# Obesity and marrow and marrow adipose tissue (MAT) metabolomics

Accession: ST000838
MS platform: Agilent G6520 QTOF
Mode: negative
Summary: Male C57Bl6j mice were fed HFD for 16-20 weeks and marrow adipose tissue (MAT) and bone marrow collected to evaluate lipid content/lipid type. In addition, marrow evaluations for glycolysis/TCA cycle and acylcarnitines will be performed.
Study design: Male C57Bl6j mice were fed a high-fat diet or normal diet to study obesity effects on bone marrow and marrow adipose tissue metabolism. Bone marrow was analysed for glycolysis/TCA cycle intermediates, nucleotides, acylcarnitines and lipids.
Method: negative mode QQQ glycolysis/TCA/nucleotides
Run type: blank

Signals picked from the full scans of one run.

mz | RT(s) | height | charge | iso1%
248.044 | 1742 | 1.0e3 | - | -
157.123 | 1742 | 6.5e2 | - | -
177.040 | 1742 | 5.7e2 | - | -
621.328 | 1742 | 5.5e2 | - | -
171.139 | 1743 | 8.6e2 | - | -
208.076 | 1743 | 8.4e2 | - | -
499.282 | 1743 | 7.2e2 | - | -
445.247 | 1743 | 5.8e2 | - | -
511.285 | 1743 | 5.6e2 | - | -
356.998 | 1744 | 6.2e2 | - | -
269.250 | 1744 | 5.6e2 | - | -
261.058 | 1745 | 1.1e3 | - | -
329.093 | 1745 | 7.7e2 | - | -
332.915 | 1745 | 6.1e2 | - | -
249.978 | 1745 | 5.6e2 | - | -
472.249 | 1746 | 8.2e2 | - | -
331.109 | 1746 | 6.2e2 | - | -
265.148 | 1747 | 9.4e2 | - | -
309.103 | 1747 | 6.7e2 | - | -
270.900 | 1748 | 6.3e2 | - | -
532.308 | 1749 | 5.8e2 | - | -
288.069 | 1749 | 5.8e2 | - | -
531.303 | 1750 | 8.1e2 | - | -
250.982 | 1750 | 7.0e2 | - | -
253.220 | 1750 | 6.2e2 | - | -
661.370 | 1750 | 6.0e2 | 1 | 56
449.292 | 1750 | 5.5e2 | - | -
544.303 | 1750 | 5.4e2 | - | -
314.907 | 1751 | 1.2e3 | - | -
297.153 | 1751 | 8.7e2 | - | -
422.231 | 1751 | 6.6e2 | - | -
260.918 | 1751 | 5.9e2 | - | -
119.025 | 1751 | 5.9e2 | - | -
241.218 | 1752 | 1.1e3 | - | -
339.202 | 1752 | 1.1e3 | - | -
297.156 | 1752 | 1.1e3 | - | -
517.279 | 1752 | 9.1e2 | - | -
494.973 | 1752 | 7.0e2 | - | -
304.063 | 1752 | 6.7e2 | - | -
209.066 | 1752 | 6.6e2 | - | -
272.888 | 1752 | 6.4e2 | - | -
621.326 | 1752 | 6.2e2 | - | -
546.317 | 1752 | 6.1e2 | - | -
955.973 | 1752 | 5.7e2 | - | -
253.020 | 1753 | 7.8e2 | - | -
585.345 | 1753 | 7.3e2 | - | -
460.242 | 1753 | 6.5e2 | - | -
269.248 | 1754 | 8.7e2 | - | -
635.355 | 1754 | 8.2e2 | - | -
491.268 | 1754 | 6.8e2 | - | -
338.898 | 1754 | 6.8e2 | - | -
344.984 | 1755 | 1.1e3 | - | -
293.178 | 1755 | 9.3e2 | - | -
219.847 | 1756 | 1.1e3 | - | -
426.854 | 1756 | 8.8e2 | - | -
156.945 | 1756 | 6.6e2 | - | -
347.878 | 1756 | 6.5e2 | - | -
527.274 | 1756 | 6.5e2 | - | -
458.230 | 1756 | 5.5e2 | - | -
371.870 | 1757 | 9.6e2 | - | -
442.869 | 1757 | 8.1e2 | - | -
435.283 | 1757 | 5.7e2 | - | -
293.890 | 1758 | 1.3e3 | - | -
297.822 | 1758 | 1.0e3 | - | -
313.908 | 1758 | 6.3e2 | - | -
270.904 | 1759 | 7.2e2 | - | -
193.054 | 1759 | 5.9e2 | - | -
335.907 | 1760 | 8.0e2 | - | -
285.099 | 1760 | 6.9e2 | - | -
276.049 | 1760 | 5.8e2 | - | -
543.290 | 1760 | 5.5e2 | - | -
673.345 | 1761 | 6.5e2 | - | -
331.107 | 1761 | 6.2e2 | - | -
289.101 | 1761 | 6.2e2 | - | -
517.289 | 1762 | 9.2e2 | - | -
388.137 | 1762 | 9.1e2 | - | -
177.041 | 1762 | 6.2e2 | - | -
474.255 | 1762 | 5.8e2 | - | -
275.105 | 1763 | 5.5e2 | - | -
194.909 | 1764 | 1.1e3 | - | -
281.253 | 1764 | 8.0e2 | - | -
585.340 | 1764 | 5.8e2 | - | -
661.373 | 1764 | 5.6e2 | - | -
473.268 | 1765 | 7.2e2 | - | -
259.923 | 1766 | 8.9e2 | - | -
347.088 | 1766 | 8.8e2 | - | -
397.866 | 1766 | 6.2e2 | - | -
235.923 | 1768 | 7.6e2 | - | -
116.072 | 1768 | 6.0e2 | - | -
253.216 | 1768 | 5.6e2 | - | -
341.034 | 1769 | 6.9e2 | - | -
276.053 | 1769 | 5.6e2 | - | -
299.823 | 1770 | 1.2e3 | - | -
293.894 | 1770 | 9.9e2 | - | -
552.769 | 1770 | 8.3e2 | - | -
230.919 | 1770 | 7.8e2 | - | -
491.802 | 1770 | 7.5e2 | - | -
749.681 | 1770 | 7.3e2 | - | -
166.834 | 1770 | 7.0e2 | - | -
155.947 | 1770 | 6.7e2 | - | -
208.075 | 1770 | 6.3e2 | - | -
404.994 | 1770 | 5.7e2 | - | -
1008.554 | 1770 | 5.7e2 | - | -
219.846 | 1771 | 1.2e3 | - | -
201.806 | 1771 | 6.2e2 | - | -
180.991 | 1772 | 1.0e3 | - | -
517.282 | 1772 | 9.5e2 | - | -
490.279 | 1772 | 6.9e2 | - | -
265.153 | 1772 | 6.7e2 | - | -
350.859 | 1772 | 6.6e2 | - | -
354.859 | 1772 | 5.4e2 | - | -
221.843 | 1774 | 9.5e2 | - | -
171.833 | 1774 | 7.5e2 | - | -
291.101 | 1776 | 7.1e2 | - | -
394.979 | 1776 | 6.7e2 | - | -
664.330 | 1776 | 5.8e2 | - | -
198.955 | 1777 | 8.8e2 | - | -
119.021 | 1777 | 6.9e2 | - | -
116.073 | 1777 | 5.5e2 | - | -
335.906 | 1778 | 9.5e2 | - | -
265.149 | 1778 | 8.7e2 | - | -
338.899 | 1778 | 8.3e2 | - | -
444.976 | 1778 | 7.1e2 | - | -
248.045 | 1779 | 9.4e2 | - | -
621.326 | 1780 | 7.0e2 | - | -
430.974 | 1780 | 6.7e2 | - | -
663.356 | 1780 | 6.1e2 | - | -
407.279 | 1781 | 1.0e3 | - | -
281.249 | 1781 | 9.3e2 | - | -
241.219 | 1781 | 8.0e2 | - | -
331.100 | 1781 | 7.1e2 | - | -
527.282 | 1781 | 6.7e2 | - | -
276.050 | 1781 | 6.2e2 | - | -
257.927 | 1782 | 1.1e3 | - | -
332.919 | 1782 | 9.1e2 | - | -
419.214 | 1782 | 7.6e2 | - | -
416.270 | 1782 | 6.0e2 | - | -
471.261 | 1782 | 5.7e2 | - | -
505.280 | 1783 | 8.2e2 | - | -
697.353 | 1783 | 6.9e2 | - | -
275.107 | 1783 | 6.7e2 | - | -
250.977 | 1783 | 6.6e2 | - | -
531.301 | 1783 | 5.7e2 | - | -
304.064 | 1783 | 5.6e2 | - | -
272.886 | 1784 | 8.0e2 | - | -
177.043 | 1784 | 7.7e2 | - | -
208.072 | 1784 | 6.9e2 | - | -
329.096 | 1785 | 9.2e2 | - | -
473.271 | 1785 | 7.5e2 | - | -
253.018 | 1786 | 8.1e2 | - | -
389.124 | 1786 | 6.7e2 | - | -
285.101 | 1786 | 5.6e2 | - | -
335.905 | 1787 | 1.1e3 | - | -
449.293 | 1787 | 6.7e2 | - | -
297.151 | 1787 | 5.8e2 | - | -
309.105 | 1788 | 8.0e2 | - | -
164.837 | 1788 | 5.6e2 | - | -
415.178 | 1789 | 7.4e2 | - | -
253.219 | 1789 | 6.2e2 | - | -
290.907 | 1791 | 1.2e3 | - | -
407.283 | 1791 | 8.7e2 | - | -
130.993 | 1792 | 1.0e3 | - | -
281.251 | 1792 | 9.8e2 | - | -
663.346 | 1792 | 7.4e2 | - | -
347.091 | 1792 | 7.3e2 | - | -
297.156 | 1792 | 7.2e2 | - | -
458.223 | 1792 | 6.4e2 | - | -
330.975 | 1792 | 1.2e3 | - | -
486.255 | 1793 | 1.0e3 | - | -
517.277 | 1793 | 9.3e2 | - | -
472.247 | 1793 | 8.3e2 | - | -
253.021 | 1794 | 8.8e2 | - | -
230.986 | 1795 | 1.1e3 | - | -
472.252 | 1795 | 9.1e2 | - | -
513.296 | 1796 | 9.6e2 | - | -
402.999 | 1796 | 9.0e2 | - | -
250.979 | 1796 | 7.4e2 | - | -
171.139 | 1796 | 6.7e2 | - | -
313.910 | 1797 | 7.7e2 | - | -
249.976 | 1797 | 7.2e2 | - | -
352.859 | 1797 | 6.0e2 | - | -
471.262 | 1797 | 5.7e2 | - | -
474.248 | 1797 | 5.6e2 | - | -
517.286 | 1798 | 8.0e2 | - | -
272.883 | 1798 | 7.5e2 | - | -
499.277 | 1798 | 7.0e2 | - | -
372.137 | 1798 | 6.2e2 | - | -
288.069 | 1798 | 6.1e2 | - | -
250.044 | 1798 | 6.0e2 | - | -
444.242 | 1799 | 1.1e3 | - | -
332.921 | 1799 | 8.5e2 | - | -
253.218 | 1799 | 5.9e2 | - | -
699.358 | 1799 | 5.9e2 | - | -
464.269 | 1799 | 5.6e2 | - | -
538.958 | 1799 | 5.4e2 | - | -
259.923 | 1800 | 9.1e2 | - | -
331.103 | 1800 | 8.0e2 | - | -
585.342 | 1800 | 7.6e2 | - | -
447.272 | 1800 | 6.2e2 | - | -
460.235 | 1800 | 5.9e2 | - | -
341.031 | 1801 | 8.6e2 | - | -
325.183 | 1801 | 8.3e2 | - | -
445.241 | 1801 | 7.1e2 | - | -
177.041 | 1801 | 6.8e2 | - | -
285.098 | 1801 | 6.6e2 | - | -
119.021 | 1802 | 8.2e2 | - | -
504.283 | 1802 | 7.4e2 | - | -
304.062 | 1802 | 6.4e2 | - | -
516.294 | 1802 | 5.6e2 | - | -
370.871 | 1804 | 1.3e3 | - | -
530.319 | 1804 | 8.4e2 | - | -
473.267 | 1804 | 7.5e2 | - | -
198.959 | 1804 | 6.4e2 | - | -
331.922 | 1804 | 5.6e2 | - | -
272.885 | 1805 | 1.1e3 | - | -
249.973 | 1805 | 5.9e2 | - | -
430.976 | 1806 | 8.2e2 | - | -
621.322 | 1806 | 6.6e2 | - | -
208.072 | 1807 | 6.6e2 | - | -
397.863 | 1807 | 5.5e2 | - | -
332.917 | 1808 | 7.9e2 | - | -
486.251 | 1808 | 6.8e2 | - | -
261.058 | 1809 | 1.2e3 | - | -
330.972 | 1809 | 1.0e3 | - | -
326.023 | 1809 | 8.8e2 | - | -
331.097 | 1809 | 5.9e2 | - | -
270.905 | 1810 | 1.1e3 | - | -
388.134 | 1810 | 8.2e2 | - | -
531.292 | 1810 | 6.0e2 | - | -
356.996 | 1811 | 6.9e2 | - | -
699.359 | 1811 | 6.2e2 | - | -
517.285 | 1812 | 8.6e2 | - | -
530.312 | 1812 | 7.2e2 | - | -
330.979 | 1813 | 1.2e3 | - | -
637.348 | 1813 | 5.6e2 | - | -
249.977 | 1814 | 8.8e2 | - | -
230.916 | 1814 | 6.0e2 | - | -
446.243 | 1814 | 5.9e2 | - | -
673.342 | 1814 | 5.7e2 | - | -
347.092 | 1815 | 6.9e2 | - | -
474.255 | 1815 | 5.8e2 | - | -
269.251 | 1815 | 5.7e2 | - | -
332.921 | 1816 | 7.0e2 | - | -
338.896 | 1816 | 6.9e2 | - | -
309.105 | 1816 | 5.7e2 | - | -
249.117 | 1817 | 6.8e2 | - | -
389.121 | 1817 | 6.2e2 | - | -
290.908 | 1818 | 1.1e3 | - | -
297.155 | 1818 | 7.7e2 | - | -
276.052 | 1818 | 7.2e2 | - | -
263.055 | 1818 | 6.1e2 | - | -
729.359 | 1818 | 5.6e2 | - | -
486.257 | 1819 | 7.9e2 | - | -
505.278 | 1820 | 8.4e2 | - | -
504.290 | 1820 | 7.3e2 | - | -
285.101 | 1820 | 6.3e2 | - | -
227.202 | 1821 | 9.6e2 | - | -
517.276 | 1821 | 7.9e2 | - | -
211.933 | 1821 | 7.9e2 | - | -
253.216 | 1821 | 5.8e2 | - | -
317.096 | 1821 | 5.7e2 | - | -
316.065 | 1822 | 8.9e2 | - | -
415.182 | 1822 | 7.1e2 | - | -
171.138 | 1822 | 6.7e2 | - | -
447.275 | 1822 | 6.6e2 | - | -
156.946 | 1822 | 5.4e2 | - | -
545.292 | 1823 | 5.5e2 | - | -
250.982 | 1824 | 8.2e2 | - | -
212.929 | 1825 | 7.9e2 | - | -
462.265 | 1825 | 7.9e2 | - | -
445.238 | 1825 | 5.9e2 | - | -
275.108 | 1825 | 5.9e2 | - | -
260.918 | 1825 | 5.8e2 | - | -
356.999 | 1826 | 7.2e2 | - | -
490.283 | 1827 | 8.5e2 | - | -
472.249 | 1827 | 8.3e2 | - | -
331.923 | 1827 | 6.0e2 | - | -
637.343 | 1827 | 5.9e2 | - | -
313.910 | 1828 | 8.8e2 | - | -
331.098 | 1828 | 8.0e2 | - | -
530.304 | 1828 | 6.7e2 | - | -
490.275 | 1829 | 7.3e2 | - | -
341.035 | 1829 | 6.9e2 | - | -
211.931 | 1830 | 1.0e3 | - | -
502.262 | 1830 | 8.1e2 | - | -
621.319 | 1830 | 7.4e2 | - | -
699.364 | 1830 | 6.1e2 | - | -
499.276 | 1830 | 5.6e2 | - | -
488.963 | 1830 | 5.5e2 | - | -
227.204 | 1831 | 7.7e2 | - | -
276.049 | 1831 | 6.2e2 | - | -
235.923 | 1831 | 5.5e2 | - | -
486.256 | 1832 | 1.1e3 | - | -
347.087 | 1832 | 6.9e2 | - | -
529.290 | 1833 | 9.2e2 | - | -
431.182 | 1833 | 5.6e2 | - | -
330.978 | 1834 | 1.0e3 | - | -
335.903 | 1834 | 9.8e2 | - | -
440.871 | 1834 | 6.1e2 | - | -
505.286 | 1834 | 6.0e2 | - | -
346.879 | 1835 | 9.1e2 | - | -
269.245 | 1835 | 6.4e2 | - | -
486.253 | 1836 | 8.9e2 | - | -
253.019 | 1836 | 8.7e2 | - | -
531.299 | 1836 | 5.6e2 | - | -
276.934 | 1837 | 8.5e2 | - | -
326.023 | 1837 | 7.4e2 | - | -
517.273 | 1837 | 6.8e2 | - | -
253.217 | 1837 | 6.2e2 | - | -
272.885 | 1838 | 9.8e2 | - | -
529.294 | 1838 | 9.5e2 | - | -
530.315 | 1838 | 6.6e2 | - | -
260.920 | 1838 | 6.0e2 | - | -
119.019 | 1839 | 8.1e2 | - | -
463.270 | 1840 | 1.2e3 | - | -
208.071 | 1840 | 7.8e2 | - | -
293.893 | 1840 | 7.5e2 | - | -
288.068 | 1840 | 6.8e2 | - | -
671.342 | 1840 | 6.1e2 | - | -
270.899 | 1840 | 6.0e2 | - | -
293.179 | 1840 | 5.9e2 | - | -
136.892 | 1841 | 1.1e3 | - | -
462.269 | 1841 | 9.7e2 | - | -
332.917 | 1841 | 9.4e2 | - | -
338.898 | 1841 | 8.1e2 | - | -
209.066 | 1841 | 7.6e2 | - | -
259.924 | 1841 | 7.5e2 | - | -
499.277 | 1841 | 5.7e2 | - | -
397.868 | 1841 | 5.6e2 | - | -
372.135 | 1842 | 5.9e2 | - | -
250.040 | 1842 | 5.6e2 | - | -
402.997 | 1843 | 8.5e2 | - | -
356.995 | 1843 | 7.1e2 | - | -
313.907 | 1843 | 7.0e2 | - | -
699.348 | 1843 | 5.6e2 | - | -
249.975 | 1844 | 1.2e3 | - | -
517.282 | 1844 | 6.9e2 | - | -
214.913 | 1844 | 5.6e2 | - | -
407.280 | 1845 | 6.5e2 | - | -
325.185 | 1846 | 1.0e3 | - | -
230.989 | 1846 | 9.0e2 | - | -
253.020 | 1846 | 7.4e2 | - | -
502.256 | 1846 | 7.0e2 | - | -
505.275 | 1846 | 6.0e2 | - | -
265.149 | 1847 | 7.9e2 | - | -
293.890 | 1847 | 7.1e2 | - | -
473.268 | 1847 | 6.5e2 | - | -
304.064 | 1847 | 6.4e2 | - | -
530.311 | 1848 | 5.8e2 | - | -
474.259 | 1848 | 5.7e2 | - | -
177.042 | 1849 | 7.3e2 | - | -
331.103 | 1849 | 6.6e2 | - | -
637.343 | 1849 | 5.6e2 | - | -
119.023 | 1850 | 7.3e2 | - | -
365.891 | 1851 | 1.0e3 | - | -
290.907 | 1851 | 9.7e2 | - | -
275.108 | 1851 | 6.6e2 | - | -
661.372 | 1851 | 5.6e2 | - | -
212.930 | 1852 | 9.6e2 | - | -
402.995 | 1852 | 7.4e2 | - | -
621.324 | 1853 | 8.5e2 | - | -
502.266 | 1853 | 7.7e2 | - | -
309.103 | 1855 | 6.6e2 | - | -
255.824 | 1855 | 6.2e2 | - | -
263.059 | 1856 | 7.3e2 | - | -
250.038 | 1856 | 6.8e2 | - | -
347.088 | 1856 | 6.7e2 | - | -
430.976 | 1856 | 6.3e2 | - | -
276.929 | 1856 | 6.2e2 | - | -
211.932 | 1857 | 8.4e2 | - | -
198.955 | 1858 | 8.8e2 | - | -
331.096 | 1858 | 5.8e2 | - | -
444.242 | 1859 | 9.8e2 | - | -
275.107 | 1859 | 6.6e2 | - | -
304.067 | 1859 | 5.4e2 | - | -
505.281 | 1860 | 7.7e2 | - | -
538.959 | 1860 | 6.2e2 | - | -
241.217 | 1861 | 7.0e2 | - | -
517.281 | 1861 | 6.8e2 | - | -
329.095 | 1862 | 8.5e2 | - | -
527.280 | 1862 | 6.9e2 | - | -
442.873 | 1862 | 5.8e2 | - | -
257.820 | 1862 | 5.6e2 | - | -
119.026 | 1863 | 8.0e2 | - | -
311.170 | 1864 | 1.1e3 | - | -
341.033 | 1864 | 7.5e2 | - | -
293.894 | 1864 | 7.4e2 | - | -
280.984 | 1864 | 6.1e2 | - | -
347.088 | 1865 | 7.4e2 | - | -
585.341 | 1866 | 8.5e2 | - | -
253.018 | 1866 | 7.6e2 | - | -
329.091 | 1867 | 9.9e2 | - | -
472.253 | 1867 | 7.1e2 | - | -
504.288 | 1867 | 6.1e2 | - | -
259.921 | 1868 | 6.6e2 | - | -
275.109 | 1869 | 8.5e2 | - | -
356.996 | 1869 | 8.4e2 | - | -
209.065 | 1869 | 7.1e2 | - | -
250.042 | 1869 | 6.3e2 | - | -
314.910 | 1870 | 1.2e3 | - | -
